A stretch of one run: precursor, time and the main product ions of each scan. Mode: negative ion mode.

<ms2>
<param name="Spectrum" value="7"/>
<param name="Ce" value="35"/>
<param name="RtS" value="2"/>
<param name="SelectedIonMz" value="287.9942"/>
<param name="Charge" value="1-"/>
<mass_to_charge>59.0134 143.9514 203.9722</mass_to_charge>
<int>100 3 3</int>
</ms2>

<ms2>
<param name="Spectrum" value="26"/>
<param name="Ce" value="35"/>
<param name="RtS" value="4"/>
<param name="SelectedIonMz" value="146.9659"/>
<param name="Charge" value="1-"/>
<mass_to_charge>61.9879</mass_to_charge>
<int>100</int>
</ms2>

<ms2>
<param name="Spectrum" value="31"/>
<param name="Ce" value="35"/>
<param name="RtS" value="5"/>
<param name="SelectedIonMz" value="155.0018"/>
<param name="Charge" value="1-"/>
<mass_to_charge>59.0134</mass_to_charge>
<int>100</int>
</ms2>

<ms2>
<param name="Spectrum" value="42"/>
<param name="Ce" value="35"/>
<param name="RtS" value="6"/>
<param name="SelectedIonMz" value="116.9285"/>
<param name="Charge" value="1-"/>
<mass_to_charge>100.9254 59.0134 73.0291</mass_to_charge>
<int>100 31 3</int>
</ms2>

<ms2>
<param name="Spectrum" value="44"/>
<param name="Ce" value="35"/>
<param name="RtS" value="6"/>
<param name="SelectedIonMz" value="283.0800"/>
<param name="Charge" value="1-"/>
<mass_to_charge>283.0793 59.0134 268.0556</mass_to_charge>
<int>100 42 41</int>
</ms2>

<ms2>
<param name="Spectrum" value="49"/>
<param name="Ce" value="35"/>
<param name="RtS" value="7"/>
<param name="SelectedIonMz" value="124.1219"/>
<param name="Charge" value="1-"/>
<mass_to_charge>124.1213 41.9981 61.9880 94.0294 66.0346</mass_to_charge>
<int>100 22 7 5 4</int>
</ms2>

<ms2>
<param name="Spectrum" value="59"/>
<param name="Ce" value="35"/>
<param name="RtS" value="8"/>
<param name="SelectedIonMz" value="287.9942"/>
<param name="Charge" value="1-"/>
<mass_to_charge>59.0134 143.9514 203.9723</mass_to_charge>
<int>100 4 3</int>
</ms2>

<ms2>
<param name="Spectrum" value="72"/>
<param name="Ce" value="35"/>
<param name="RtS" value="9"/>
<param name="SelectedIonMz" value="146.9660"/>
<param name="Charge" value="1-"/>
<mass_to_charge>61.9879</mass_to_charge>
<int>100</int>
</ms2>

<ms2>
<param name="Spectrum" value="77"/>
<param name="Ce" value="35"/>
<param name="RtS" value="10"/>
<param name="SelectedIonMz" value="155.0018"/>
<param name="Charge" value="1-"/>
<mass_to_charge>59.0134</mass_to_charge>
<int>100</int>
</ms2>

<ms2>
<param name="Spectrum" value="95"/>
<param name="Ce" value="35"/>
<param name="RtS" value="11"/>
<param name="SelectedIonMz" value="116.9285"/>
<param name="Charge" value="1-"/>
<mass_to_charge>100.9254 59.0134 73.0290 71.0499</mass_to_charge>
<int>100 33 5 3</int>
</ms2>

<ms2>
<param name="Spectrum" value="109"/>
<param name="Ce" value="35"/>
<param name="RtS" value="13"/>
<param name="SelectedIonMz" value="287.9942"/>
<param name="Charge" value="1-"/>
<mass_to_charge>59.0134 143.9514 203.9723</mass_to_charge>
<int>100 3 3</int>
</ms2>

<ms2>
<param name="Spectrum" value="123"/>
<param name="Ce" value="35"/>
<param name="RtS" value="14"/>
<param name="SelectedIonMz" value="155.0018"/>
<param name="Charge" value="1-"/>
<mass_to_charge>59.0134</mass_to_charge>
<int>100</int>
</ms2>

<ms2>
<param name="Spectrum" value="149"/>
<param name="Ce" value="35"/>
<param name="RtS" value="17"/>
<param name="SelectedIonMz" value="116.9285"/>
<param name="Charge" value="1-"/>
<mass_to_charge>100.9254 59.0134 73.0293</mass_to_charge>
<int>100 26 3</int>
</ms2>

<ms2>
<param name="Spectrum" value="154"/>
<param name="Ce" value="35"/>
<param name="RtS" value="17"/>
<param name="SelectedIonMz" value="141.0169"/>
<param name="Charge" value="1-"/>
<mass_to_charge>59.0134</mass_to_charge>
<int>100</int>
</ms2>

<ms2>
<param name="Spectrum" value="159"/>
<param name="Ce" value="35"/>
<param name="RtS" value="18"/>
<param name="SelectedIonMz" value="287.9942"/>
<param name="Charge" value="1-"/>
<mass_to_charge>59.0134 203.9722 143.9514</mass_to_charge>
<int>100 4 3</int>
</ms2>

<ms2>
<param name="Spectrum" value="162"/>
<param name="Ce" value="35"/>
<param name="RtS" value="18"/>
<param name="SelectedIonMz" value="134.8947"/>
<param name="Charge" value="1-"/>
<mass_to_charge>134.8940 99.9253 92.0262 65.0143 41.9982 60.9748 65.9982 79.9571 93.0342 59.0111 85.9477</mass_to_charge>
<int>100 70 18 9 9 7 7 6 6 6 5</int>
</ms2>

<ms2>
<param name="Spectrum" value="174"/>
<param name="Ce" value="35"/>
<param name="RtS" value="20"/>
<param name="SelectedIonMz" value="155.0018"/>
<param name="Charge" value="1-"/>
<mass_to_charge>59.0134</mass_to_charge>
<int>100</int>
</ms2>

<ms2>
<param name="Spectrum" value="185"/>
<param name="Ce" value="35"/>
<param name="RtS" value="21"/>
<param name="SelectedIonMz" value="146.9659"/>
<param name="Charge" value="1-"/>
<mass_to_charge>61.9879</mass_to_charge>
<int>100</int>
</ms2>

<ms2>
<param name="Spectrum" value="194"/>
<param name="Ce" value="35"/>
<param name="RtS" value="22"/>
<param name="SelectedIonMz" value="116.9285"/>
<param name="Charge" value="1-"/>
<mass_to_charge>99.9253 116.9280 59.0134</mass_to_charge>
<int>100 56 2</int>
</ms2>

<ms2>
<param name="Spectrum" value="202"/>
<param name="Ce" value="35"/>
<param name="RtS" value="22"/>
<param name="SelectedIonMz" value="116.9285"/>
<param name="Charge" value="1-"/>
<mass_to_charge>100.9254 59.0134</mass_to_charge>
<int>100 24</int>
</ms2>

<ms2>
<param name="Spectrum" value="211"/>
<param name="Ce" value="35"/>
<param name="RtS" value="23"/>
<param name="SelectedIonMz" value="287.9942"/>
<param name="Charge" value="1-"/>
<mass_to_charge>59.0134 143.9514 203.9723</mass_to_charge>
<int>100 3 3</int>
</ms2>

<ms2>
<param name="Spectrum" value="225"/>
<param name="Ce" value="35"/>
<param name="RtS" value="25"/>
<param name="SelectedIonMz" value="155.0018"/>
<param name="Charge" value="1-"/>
<mass_to_charge>59.0134</mass_to_charge>
<int>100</int>
</ms2>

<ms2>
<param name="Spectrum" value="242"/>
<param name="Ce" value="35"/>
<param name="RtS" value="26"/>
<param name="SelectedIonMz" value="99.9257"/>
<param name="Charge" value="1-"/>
<mass_to_charge>59.0134</mass_to_charge>
<int>100</int>
</ms2>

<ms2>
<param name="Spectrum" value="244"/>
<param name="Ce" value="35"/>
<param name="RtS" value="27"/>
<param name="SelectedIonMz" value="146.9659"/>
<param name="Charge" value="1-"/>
<mass_to_charge>61.9879</mass_to_charge>
<int>100</int>
</ms2>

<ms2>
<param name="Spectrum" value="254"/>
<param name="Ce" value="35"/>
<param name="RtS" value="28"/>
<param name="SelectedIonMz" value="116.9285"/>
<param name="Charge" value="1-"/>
<mass_to_charge>100.9254 59.0134 73.0292 71.0500</mass_to_charge>
<int>100 35 2 2</int>
</ms2>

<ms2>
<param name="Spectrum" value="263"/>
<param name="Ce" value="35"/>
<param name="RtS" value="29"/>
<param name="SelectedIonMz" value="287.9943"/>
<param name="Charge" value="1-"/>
<mass_to_charge>59.0134 203.9723 143.9514</mass_to_charge>
<int>100 3 3</int>
</ms2>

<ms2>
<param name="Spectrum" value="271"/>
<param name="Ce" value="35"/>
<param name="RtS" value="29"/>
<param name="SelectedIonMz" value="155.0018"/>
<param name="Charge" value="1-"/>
<mass_to_charge>59.0134</mass_to_charge>
<int>100</int>
</ms2>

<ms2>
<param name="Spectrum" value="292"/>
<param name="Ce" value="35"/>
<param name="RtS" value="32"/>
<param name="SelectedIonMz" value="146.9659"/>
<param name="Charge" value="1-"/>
<mass_to_charge>61.9879</mass_to_charge>
<int>100</int>
</ms2>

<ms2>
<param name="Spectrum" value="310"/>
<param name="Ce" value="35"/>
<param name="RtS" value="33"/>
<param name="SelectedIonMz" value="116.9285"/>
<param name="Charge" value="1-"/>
<mass_to_charge>100.9254 59.0134 71.0500</mass_to_charge>
<int>100 27 2</int>
</ms2>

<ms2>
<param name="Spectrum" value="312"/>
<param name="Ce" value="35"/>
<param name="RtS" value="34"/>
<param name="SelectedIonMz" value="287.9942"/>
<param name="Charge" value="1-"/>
<mass_to_charge>59.0134 143.9514 203.9722</mass_to_charge>
<int>100 4 3</int>
</ms2>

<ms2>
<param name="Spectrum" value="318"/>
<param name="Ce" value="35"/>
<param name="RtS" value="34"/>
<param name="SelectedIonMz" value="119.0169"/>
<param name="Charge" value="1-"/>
<mass_to_charge>59.0134</mass_to_charge>
<int>100</int>
</ms2>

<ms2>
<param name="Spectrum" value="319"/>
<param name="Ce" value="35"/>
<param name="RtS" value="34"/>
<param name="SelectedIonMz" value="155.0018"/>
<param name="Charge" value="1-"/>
<mass_to_charge>59.0134</mass_to_charge>
<int>100</int>
</ms2>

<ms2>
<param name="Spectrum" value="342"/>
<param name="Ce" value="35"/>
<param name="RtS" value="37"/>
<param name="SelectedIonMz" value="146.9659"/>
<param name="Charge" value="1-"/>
<mass_to_charge>61.9879</mass_to_charge>
<int>100</int>
</ms2>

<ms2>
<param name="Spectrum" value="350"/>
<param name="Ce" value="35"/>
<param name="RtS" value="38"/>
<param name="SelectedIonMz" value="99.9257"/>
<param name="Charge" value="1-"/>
<mass_to_charge>59.0134</mass_to_charge>
<int>100</int>
</ms2>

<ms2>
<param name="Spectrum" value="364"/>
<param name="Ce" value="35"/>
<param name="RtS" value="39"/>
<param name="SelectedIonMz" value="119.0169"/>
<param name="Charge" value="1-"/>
<mass_to_charge>59.0134</mass_to_charge>
<int>100</int>
</ms2>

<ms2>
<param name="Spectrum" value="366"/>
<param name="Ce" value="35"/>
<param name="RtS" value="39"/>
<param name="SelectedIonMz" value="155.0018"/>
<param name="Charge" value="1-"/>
<mass_to_charge>59.0134</mass_to_charge>
<int>100</int>
</ms2>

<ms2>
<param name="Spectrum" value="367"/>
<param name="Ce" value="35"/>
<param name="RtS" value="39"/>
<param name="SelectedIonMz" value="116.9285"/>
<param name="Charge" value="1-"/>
<mass_to_charge>100.9254 59.0134 73.0292</mass_to_charge>
<int>100 26 2</int>
</ms2>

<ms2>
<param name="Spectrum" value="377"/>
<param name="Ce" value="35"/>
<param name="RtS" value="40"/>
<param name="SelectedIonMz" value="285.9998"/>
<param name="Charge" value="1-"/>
<mass_to_charge>59.0134 116.9279 141.9569 142.9438 100.9331</mass_to_charge>
<int>100 4 4 2 2</int>
</ms2>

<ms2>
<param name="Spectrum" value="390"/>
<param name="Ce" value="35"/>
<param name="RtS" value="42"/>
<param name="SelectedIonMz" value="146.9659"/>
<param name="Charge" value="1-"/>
<mass_to_charge>61.9879</mass_to_charge>
<int>100</int>
</ms2>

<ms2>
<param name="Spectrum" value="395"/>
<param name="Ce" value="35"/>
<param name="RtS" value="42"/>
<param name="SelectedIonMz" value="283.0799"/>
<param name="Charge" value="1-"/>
<mass_to_charge>283.0793 268.0558 59.0135 80.9649 61.9881 179.0278 51.9417 219.8683</mass_to_charge>
<int>100 29 17 12 10 9 8 7</int>
</ms2>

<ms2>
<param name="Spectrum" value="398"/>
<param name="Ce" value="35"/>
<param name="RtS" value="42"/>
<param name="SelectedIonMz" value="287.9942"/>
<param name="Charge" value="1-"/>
<mass_to_charge>59.0134 143.9514 203.9722</mass_to_charge>
<int>100 3 3</int>
</ms2>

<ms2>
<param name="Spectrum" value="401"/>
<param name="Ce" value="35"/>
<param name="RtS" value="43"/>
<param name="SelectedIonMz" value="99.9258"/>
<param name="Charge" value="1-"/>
<mass_to_charge>59.0134</mass_to_charge>
<int>100</int>
</ms2>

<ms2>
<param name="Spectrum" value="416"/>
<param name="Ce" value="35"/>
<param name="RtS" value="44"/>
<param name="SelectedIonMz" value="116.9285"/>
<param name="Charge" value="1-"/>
<mass_to_charge>99.9253 116.9280 59.0134</mass_to_charge>
<int>100 58 2</int>
</ms2>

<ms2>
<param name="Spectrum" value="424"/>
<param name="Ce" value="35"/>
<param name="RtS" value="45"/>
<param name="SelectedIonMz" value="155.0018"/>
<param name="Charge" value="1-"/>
<mass_to_charge>59.0134</mass_to_charge>
<int>100</int>
</ms2>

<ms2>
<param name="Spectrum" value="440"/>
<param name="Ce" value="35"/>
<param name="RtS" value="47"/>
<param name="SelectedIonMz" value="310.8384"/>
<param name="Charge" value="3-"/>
<mass_to_charge>183.0114 310.8380 266.8475 184.0193 78.9185 80.9164 186.9215 184.9236 198.0348</mass_to_charge>
<int>100 65 46 31 12 12 8 6 6</int>
</ms2>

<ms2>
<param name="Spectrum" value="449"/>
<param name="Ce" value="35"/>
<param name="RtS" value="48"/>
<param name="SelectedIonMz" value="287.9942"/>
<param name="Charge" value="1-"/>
<mass_to_charge>59.0134 143.9514 203.9722</mass_to_charge>
<int>100 3 3</int>
</ms2>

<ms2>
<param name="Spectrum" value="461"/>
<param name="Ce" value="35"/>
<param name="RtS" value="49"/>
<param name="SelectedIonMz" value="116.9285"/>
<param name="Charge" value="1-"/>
<mass_to_charge>99.9253 116.9280</mass_to_charge>
<int>100 60</int>
</ms2>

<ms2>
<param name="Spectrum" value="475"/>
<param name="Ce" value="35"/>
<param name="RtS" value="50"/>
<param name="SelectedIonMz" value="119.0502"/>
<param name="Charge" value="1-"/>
<mass_to_charge>59.0134</mass_to_charge>
<int>100</int>
</ms2>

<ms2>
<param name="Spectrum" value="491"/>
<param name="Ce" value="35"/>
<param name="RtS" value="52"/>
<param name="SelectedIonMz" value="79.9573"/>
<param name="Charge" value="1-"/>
<mass_to_charge>79.9569 50.2850 47.4800 67.3654 45.6744 44.9986 51.2369 40.5985 40.9791 41.1694</mass_to_charge>
<int>100 2 2 1 1 1 1 1 1 1</int>
</ms2>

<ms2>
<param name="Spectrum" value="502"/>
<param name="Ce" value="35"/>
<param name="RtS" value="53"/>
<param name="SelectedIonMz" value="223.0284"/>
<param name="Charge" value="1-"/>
<mass_to_charge>74.9903 223.0275 93.0009 149.0089 59.9669 59.0134 206.9961 143.0496 96.9596</mass_to_charge>
<int>100 46 38 31 7 5 4 3 2</int>
</ms2>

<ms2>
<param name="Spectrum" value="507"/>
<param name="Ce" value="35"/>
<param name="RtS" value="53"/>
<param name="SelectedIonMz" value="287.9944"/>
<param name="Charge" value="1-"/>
<mass_to_charge>59.0134 143.9514 203.9723</mass_to_charge>
<int>100 3 3</int>
</ms2>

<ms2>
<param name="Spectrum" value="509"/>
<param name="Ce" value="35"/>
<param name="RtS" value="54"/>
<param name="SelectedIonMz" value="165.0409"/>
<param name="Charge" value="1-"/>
<mass_to_charge>74.9903 149.0089 93.0008 91.0216 165.0402 59.9669 73.0111</mass_to_charge>
<int>100 96 37 23 12 6 3</int>
</ms2>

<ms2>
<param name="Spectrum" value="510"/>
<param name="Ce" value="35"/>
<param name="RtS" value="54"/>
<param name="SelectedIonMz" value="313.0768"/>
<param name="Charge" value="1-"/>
<mass_to_charge>91.0216 74.9904 93.0008</mass_to_charge>
<int>100 22 11</int>
</ms2>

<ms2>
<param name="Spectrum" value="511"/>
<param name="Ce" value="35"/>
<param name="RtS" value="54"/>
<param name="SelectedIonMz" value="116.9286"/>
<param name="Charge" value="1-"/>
<mass_to_charge>99.9253 116.9280 57.9753</mass_to_charge>
<int>100 58 3</int>
</ms2>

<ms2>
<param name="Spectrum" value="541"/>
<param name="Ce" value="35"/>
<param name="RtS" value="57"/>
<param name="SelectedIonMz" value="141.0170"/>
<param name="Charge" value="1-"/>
<mass_to_charge>59.0134</mass_to_charge>
<int>100</int>
</ms2>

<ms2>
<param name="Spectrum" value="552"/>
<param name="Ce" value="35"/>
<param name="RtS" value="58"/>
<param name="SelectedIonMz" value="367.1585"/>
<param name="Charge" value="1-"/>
<mass_to_charge>96.9597 367.1583</mass_to_charge>
<int>100 16</int>
</ms2>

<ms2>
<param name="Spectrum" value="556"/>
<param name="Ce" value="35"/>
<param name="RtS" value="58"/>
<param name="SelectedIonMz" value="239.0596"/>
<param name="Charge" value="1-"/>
<mass_to_charge>74.9903 224.0278 91.0216 75.9899 93.0008 92.0212 149.0091 150.0083 92.0250 59.9669 49.9705 75.9937 131.9832 48.0237</mass_to_charge>
<int>100 76 55 27 24 16 9 8 7 6 6 5 5 4</int>
</ms2>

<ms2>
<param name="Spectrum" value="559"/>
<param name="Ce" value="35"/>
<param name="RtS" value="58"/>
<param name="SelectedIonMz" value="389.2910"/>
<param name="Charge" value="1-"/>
<mass_to_charge>59.0134</mass_to_charge>
<int>100</int>
</ms2>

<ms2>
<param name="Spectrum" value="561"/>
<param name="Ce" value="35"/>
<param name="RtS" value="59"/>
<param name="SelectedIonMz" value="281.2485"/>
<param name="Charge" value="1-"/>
<mass_to_charge>281.2481 281.2842 281.2115</mass_to_charge>
<int>100 1 1</int>
</ms2>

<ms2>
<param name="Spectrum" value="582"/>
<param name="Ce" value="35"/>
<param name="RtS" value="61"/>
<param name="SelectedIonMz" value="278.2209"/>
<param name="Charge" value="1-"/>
<mass_to_charge>128.0500 65.9784 182.8315 254.7551 46.8994 112.9786 46.9440</mass_to_charge>
<int>100 81 80 80 77 73 72</int>
</ms2>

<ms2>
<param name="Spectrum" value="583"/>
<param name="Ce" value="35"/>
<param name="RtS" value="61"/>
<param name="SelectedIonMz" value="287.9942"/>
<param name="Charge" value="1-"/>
<mass_to_charge>59.0134 143.9514 203.9723</mass_to_charge>
<int>100 3 2</int>
</ms2>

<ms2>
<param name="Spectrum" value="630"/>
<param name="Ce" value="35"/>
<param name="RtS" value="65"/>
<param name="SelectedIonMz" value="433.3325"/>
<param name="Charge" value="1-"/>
<mass_to_charge>433.3319 59.0134 142.9436 244.9752 184.9542 415.3225 245.9752 96.9599 389.3435 222.2679 100.9332 143.9437 185.9536 139.0064 79.8897 87.0004</mass_to_charge>
<int>100 20 15 15 9 3 2 2 2 2 1 1 1 1 1 1</int>
</ms2>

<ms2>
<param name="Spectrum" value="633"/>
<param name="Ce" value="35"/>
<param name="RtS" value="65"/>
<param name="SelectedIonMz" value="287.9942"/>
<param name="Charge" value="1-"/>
<mass_to_charge>59.0134 143.9514 203.9723</mass_to_charge>
<int>100 3 3</int>
</ms2>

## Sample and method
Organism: Homo sapiens
MS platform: Thermo Orbitrap Fusion Lumos Tribrid
Sample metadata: method: HILIC negative; treatment: CD19 CAR T cell therapy; material: bone marrow serum; time: day 28 after CAR T infusion; clinical group: leukemia, long-term responder to CD19 CAR T therapy; sample source: Bone marrow serum
Dataset: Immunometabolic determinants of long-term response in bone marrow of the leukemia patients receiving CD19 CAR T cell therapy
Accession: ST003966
